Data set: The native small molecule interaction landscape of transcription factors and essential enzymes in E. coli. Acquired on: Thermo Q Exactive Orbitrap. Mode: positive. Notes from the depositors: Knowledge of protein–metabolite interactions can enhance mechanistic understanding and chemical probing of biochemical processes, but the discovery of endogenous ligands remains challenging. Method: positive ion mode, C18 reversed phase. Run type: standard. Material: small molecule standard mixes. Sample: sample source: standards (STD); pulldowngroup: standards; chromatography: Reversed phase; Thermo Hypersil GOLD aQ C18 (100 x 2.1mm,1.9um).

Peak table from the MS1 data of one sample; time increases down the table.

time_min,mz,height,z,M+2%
3.09,224.001,3.7e4,-,-
3.11,427.051,1.1e5,-,-
3.11,240.988,2.3e4,-,-
3.13,409.038,2.1e5,-,-
3.13,345.061,8.8e4,-,-
3.13,287.055,8.0e4,-,-
3.13,251.092,5.3e4,-,-
3.15,404.182,2.3e5,1,-
3.15,196.053,2.1e5,-,-
3.15,216.015,1.7e5,-,-
3.15,258.026,1.6e5,-,-
3.15,390.167,1.6e5,-,-
3.15,256.074,1.3e5,-,-
3.15,280.009,1.1e5,-,-
3.15,527.142,9.1e4,-,-
3.15,317.066,8.1e4,-,-
3.15,198.050,7.2e4,-,-
3.15,351.017,6.2e4,-,-
3.15,288.867,5.7e4,-,-
3.15,298.156,5.5e4,-,-
3.15,296.139,3.9e4,-,-
3.15,253.144,2.7e4,-,-
3.15,293.934,2.0e4,-,-
3.16,308.936,1.3e5,-,-
3.16,350.088,1.1e5,-,-
3.16,324.893,2.6e4,-,-
3.16,161.096,2.2e4,-,-
3.18,437.145,3.1e5,-,-
3.18,635.127,2.4e5,-,-
3.18,783.052,2.4e5,-,-
3.18,298.180,2.4e5,1,-
3.18,317.102,1.7e5,-,-
3.18,605.185,1.6e5,-,-
3.18,463.111,1.5e5,-,-
3.18,625.173,1.5e5,-,-
3.18,495.286,1.4e5,1,-
3.18,565.192,1.2e5,-,-
3.18,491.064,9.8e4,-,-
3.18,385.129,9.6e4,-,-
3.18,169.050,9.2e4,-,-
